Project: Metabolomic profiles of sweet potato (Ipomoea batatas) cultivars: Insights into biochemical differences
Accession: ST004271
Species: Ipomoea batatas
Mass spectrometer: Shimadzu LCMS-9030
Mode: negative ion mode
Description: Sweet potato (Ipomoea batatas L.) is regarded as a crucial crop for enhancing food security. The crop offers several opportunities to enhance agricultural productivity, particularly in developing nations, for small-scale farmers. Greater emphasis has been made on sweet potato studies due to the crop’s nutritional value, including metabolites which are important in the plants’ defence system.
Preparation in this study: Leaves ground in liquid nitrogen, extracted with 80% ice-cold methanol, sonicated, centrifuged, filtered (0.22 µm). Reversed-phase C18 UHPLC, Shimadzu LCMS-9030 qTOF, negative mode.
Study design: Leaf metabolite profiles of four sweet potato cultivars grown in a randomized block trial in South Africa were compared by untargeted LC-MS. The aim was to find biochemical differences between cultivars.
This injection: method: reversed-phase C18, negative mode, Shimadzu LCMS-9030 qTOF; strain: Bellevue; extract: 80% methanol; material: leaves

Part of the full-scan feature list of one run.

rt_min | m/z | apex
8.75 | 449.7490 | 1.1e3
8.76 | 998.3738 | 1.1e3
8.76 | 449.5063 | 9.0e2
8.77 | 423.3764 | 3.2e3
8.77 | 450.4221 | 1.5e3
8.78 | 515.3541 | 1.1e3
8.78 | 255.1713 | 9.0e2
8.78 | 115.9204 | 2.8e3
8.78 | 449.5436 | 1.8e3
8.78 | 449.7764 | 1.5e3
8.79 | 395.2265 | 1.2e3
8.80 | 423.3616 | 1.0e3
8.80 | 449.9244 | 1.5e3
8.80 | 450.6842 | 9.5e2
8.81 | 449.8297 | 9.0e2
8.81 | 463.2839 | 1.3e3
8.81 | 449.6394 | 1.1e3
8.81 | 255.1766 | 9.3e2
8.83 | 449.5828 | 9.5e2
8.83 | 281.1832 | 2.1e3
8.86 | 480.3107 | 2.7e3
8.86 | 822.5479 | 1.9e3
8.86 | 449.5973 | 9.1e2
8.86 | 411.2918 | 1.0e3
8.88 | 821.5447 | 3.5e3
8.88 | 811.5160 | 1.5e3
8.88 | 450.0463 | 1.1e3
8.90 | 341.3070 | 1.1e3
8.90 | 281.1832 | 2.5e3
8.90 | 281.1905 | 1.7e3
8.90 | 449.7919 | 1.1e3
8.90 | 449.4907 | 1.1e3
8.93 | 450.4003 | 2.5e3
8.93 | 450.3841 | 1.5e3
8.94 | 450.4198 | 1.0e3
8.96 | 281.1844 | 1.8e3
8.96 | 450.0194 | 9.7e2
9.02 | 531.2435 | 2.3e3
9.03 | 449.3816 | 1.4e3
9.03 | 467.2944 | 1.7e3
9.04 | 532.2456 | 1.1e3
9.06 | 817.5054 | 2.7e3
9.06 | 437.2683 | 1.7e3
9.10 | 710.3414 | 2.1e3
9.11 | 516.2826 | 1.4e3
9.12 | 461.3283 | 1.7e3
9.14 | 543.2715 | 1.3e3
9.16 | 477.2901 | 9.0e2
9.17 | 506.3267 | 1.7e3
9.20 | 535.3867 | 3.7e3
9.20 | 458.3369 | 2.9e3
9.22 | 691.4361 | 1.5e3
9.24 | 737.4974 | 2.3e3
9.27 | 765.5181 | 1.2e3
9.28 | 775.4548 | 9.6e2
9.32 | 130.9438 | 1.3e3
9.33 | 611.3931 | 1.3e3
9.34 | 609.3947 | 2.4e3
9.34 | 731.4525 | 1.5e3
9.41 | 843.5321 | 1.7e3
9.41 | 961.6134 | 3.0e3
9.42 | 423.3100 | 1.1e3
9.43 | 710.4863 | 2.1e3
9.45 | 711.4942 | 1.1e3
9.46 | 844.5360 | 1.1e3
9.50 | 710.5231 | 1.7e3
9.51 | 746.4998 | 1.9e3
9.52 | 756.5291 | 3.5e3
9.52 | 713.5142 | 1.0e3
9.52 | 842.4749 | 1.8e3
9.55 | 980.5691 | 1.1e3
9.57 | 597.3939 | 1.8e3
9.58 | 421.2367 | 1.2e3
9.58 | 979.5659 | 1.6e3
9.66 | 457.3729 | 3.4e3
9.69 | 458.3758 | 1.5e3
9.69 | 681.4517 | 1.2e3
9.70 | 537.3878 | 9.4e2
9.72 | 713.5139 | 9.5e2
9.75 | 549.4025 | 1.6e3
9.83 | 452.2872 | 1.2e3
9.85 | 311.2021 | 1.4e3
9.87 | 633.4390 | 1.5e3
9.92 | 112.9853 | 1.0e3
9.93 | 787.5067 | 1.0e3
9.96 | 832.6178 | 2.5e3
9.96 | 786.6126 | 1.7e3
9.98 | 439.3224 | 1.9e3
9.98 | 787.5116 | 1.0e3
9.99 | 797.5435 | 1.6e3
9.99 | 919.5674 | 1.2e3
10.00 | 822.5887 | 2.0e3
10.01 | 613.4088 | 3.1e3
10.01 | 918.5647 | 2.0e3
10.03 | 661.2774 | 2.4e3
10.04 | 614.4114 | 1.2e3
10.07 | 525.3576 | 9.7e2
10.09 | 536.3893 | 1.8e3
10.09 | 545.2873 | 9.9e2
10.11 | 981.7530 | 1.3e3
10.12 | 985.5950 | 1.1e3
10.13 | 998.5721 | 1.5e3
10.14 | 983.7825 | 1.3e3
10.14 | 938.5854 | 9.6e2
10.15 | 703.3565 | 1.6e3
10.15 | 721.3675 | 1.0e3
10.15 | 982.2811 | 1.0e3
10.15 | 984.5920 | 4.0e3
10.16 | 675.3603 | 1.0e3
10.16 | 981.7977 | 2.4e3
10.16 | 983.7542 | 1.6e3
10.17 | 937.5828 | 2.3e3
10.18 | 982.7852 | 2.0e3
10.19 | 586.3319 | 2.7e3
10.19 | 985.5963 | 8.9e2
10.19 | 982.7373 | 1.0e3
10.20 | 621.3072 | 9.0e2
10.21 | 982.7748 | 1.4e3
10.22 | 587.3304 | 1.3e3
10.23 | 947.5990 | 1.8e3
10.23 | 852.6210 | 1.6e3
10.24 | 814.6437 | 2.2e3
10.25 | 850.6202 | 3.1e3
10.25 | 948.5995 | 9.2e2
10.25 | 946.5953 | 2.4e3
10.26 | 446.3776 | 1.4e3
10.26 | 459.3491 | 1.4e3
10.27 | 815.6468 | 1.3e3
10.28 | 860.6493 | 3.7e3
10.31 | 775.5352 | 3.4e3
10.32 | 758.6890 | 1.3e3
10.32 | 828.5381 | 1.0e3
10.33 | 830.4750 | 2.5e3
10.33 | 808.5369 | 3.6e3
10.33 | 842.4971 | 1.7e3
10.33 | 802.5685 | 1.3e3
10.34 | 810.5170 | 3.0e3
10.34 | 816.5035 | 1.2e3
10.34 | 827.5358 | 2.6e3
10.35 | 812.4640 | 2.2e3
10.36 | 813.4678 | 1.4e3
10.36 | 715.5469 | 1.2e3
10.37 | 811.5194 | 1.2e3
10.37 | 844.6549 | 1.1e3
10.38 | 712.6845 | 1.3e3
10.38 | 843.5088 | 1.1e3
10.38 | 844.6383 | 9.9e2
10.40 | 748.6623 | 1.5e3
10.42 | 759.7156 | 1.4e3
10.43 | 832.5081 | 2.1e3
10.43 | 843.5323 | 9.6e2
10.44 | 759.6947 | 1.5e3
10.46 | 748.6657 | 1.3e3
10.46 | 758.7264 | 2.0e3
10.47 | 759.7108 | 1.3e3
10.48 | 748.6919 | 9.8e2
10.51 | 758.7115 | 2.3e3
10.52 | 759.6945 | 1.0e3
10.53 | 818.5097 | 9.1e2
10.53 | 843.5243 | 1.1e3
10.54 | 817.5116 | 1.4e3
10.54 | 809.5177 | 1.8e3
10.56 | 714.5174 | 9.1e2
10.59 | 809.5043 | 2.0e3
10.60 | 820.5322 | 3.3e3
10.61 | 809.5043 | 2.0e3
10.63 | 843.5305 | 1.1e3
10.67 | 714.5203 | 9.3e2
10.68 | 713.5421 | 1.2e3
10.69 | 433.3460 | 2.0e3
10.70 | 713.5162 | 1.8e3
10.71 | 751.4549 | 1.1e3
10.75 | 840.5048 | 9.6e2
10.76 | 503.3153 | 1.3e3
10.76 | 789.5181 | 1.8e3
10.76 | 841.5139 | 1.1e3
10.80 | 988.6325 | 1.6e3
10.81 | 441.3381 | 1.1e3
10.83 | 987.6287 | 2.1e3
10.84 | 839.5012 | 1.8e3
10.91 | 687.4926 | 1.1e3
10.92 | 833.5172 | 1.4e3
10.92 | 784.5599 | 1.3e3
10.95 | 383.3539 | 2.3e3
10.96 | 734.4788 | 1.8e3
10.97 | 767.5331 | 9.0e2
10.98 | 810.5179 | 1.0e3
11.00 | 686.4859 | 2.6e3
11.02 | 974.5726 | 9.7e2
11.03 | 735.4825 | 9.1e2
11.03 | 828.4960 | 2.0e3
11.04 | 973.5697 | 1.6e3
11.04 | 733.5240 | 1.7e3
11.04 | 937.5919 | 1.1e3
11.05 | 975.5697 | 9.9e2
11.05 | 732.5204 | 3.2e3
11.05 | 985.6038 | 1.5e3
11.05 | 696.5441 | 1.2e3
11.06 | 829.4989 | 1.6e3
11.06 | 760.5580 | 1.2e3
11.07 | 810.5325 | 1.1e3
11.07 | 734.5206 | 1.4e3
11.10 | 744.5565 | 1.1e3
11.12 | 442.3418 | 1.6e3
11.23 | 134.8944 | 1.2e3
11.43 | 174.9560 | 1.9e3
11.45 | 170.8330 | 1.3e3
11.50 | 172.8305 | 1.2e3
11.54 | 219.8457 | 9.1e2
11.55 | 160.8418 | 1.2e3
11.55 | 162.8389 | 1.2e3
11.65 | 320.8863 | 1.5e3
11.65 | 221.9469 | 1.1e3
11.66 | 312.8529 | 1.4e3
11.67 | 132.8675 | 1.1e3
11.69 | 312.8523 | 1.3e3
11.70 | 342.8207 | 1.5e3
11.71 | 258.9160 | 1.5e3
11.72 | 328.8307 | 9.3e2
11.72 | 196.8875 | 1.8e3
11.73 | 472.8345 | 1.3e3
11.74 | 102.9483 | 1.2e3
11.74 | 300.8327 | 1.0e3
11.75 | 338.8717 | 1.6e3
11.75 | 322.8800 | 2.0e3
11.75 | 170.8709 | 1.0e3
11.76 | 316.8018 | 9.6e2
11.76 | 180.8996 | 2.0e3
11.76 | 182.8969 | 9.5e2
11.78 | 262.8585 | 2.1e3
11.78 | 298.8352 | 2.4e3
11.78 | 338.8736 | 1.3e3
11.79 | 498.7845 | 1.1e3
11.79 | 335.8626 | 9.1e2
11.79 | 252.8298 | 1.1e3
11.80 | 470.8265 | 1.2e3
11.80 | 328.8296 | 1.2e3
11.81 | 410.8044 | 2.1e3
11.81 | 396.7892 | 1.7e3
11.81 | 456.7560 | 1.3e3
11.82 | 492.7720 | 1.3e3
11.82 | 136.9095 | 1.0e3
11.82 | 338.8679 | 1.5e3
11.82 | 342.8201 | 1.5e3
11.83 | 408.7908 | 9.7e2
11.83 | 554.7206 | 2.0e3
11.84 | 414.7554 | 1.1e3
11.84 | 386.8420 | 2.4e3
11.84 | 476.7765 | 1.2e3
11.84 | 307.8571 | 2.2e3
11.85 | 326.8306 | 2.2e3
11.85 | 334.8638 | 1.1e3
11.85 | 424.7845 | 2.4e3
11.85 | 484.8044 | 1.2e3
11.86 | 264.8746 | 1.3e3
11.86 | 309.8656 | 1.0e3
11.87 | 306.8683 | 1.1e3
11.88 | 338.8634 | 1.3e3
11.89 | 376.8513 | 1.0e3
11.90 | 395.7828 | 9.3e2
11.90 | 340.8361 | 2.2e3
11.92 | 310.8639 | 1.2e3
11.92 | 134.8650 | 1.3e3
11.93 | 338.8602 | 1.3e3
11.96 | 342.8200 | 1.2e3
11.98 | 424.8188 | 9.4e2
12.16 | 196.8889 | 1.1e3
12.38 | 162.8389 | 1.2e3
12.67 | 112.9852 | 9.3e2
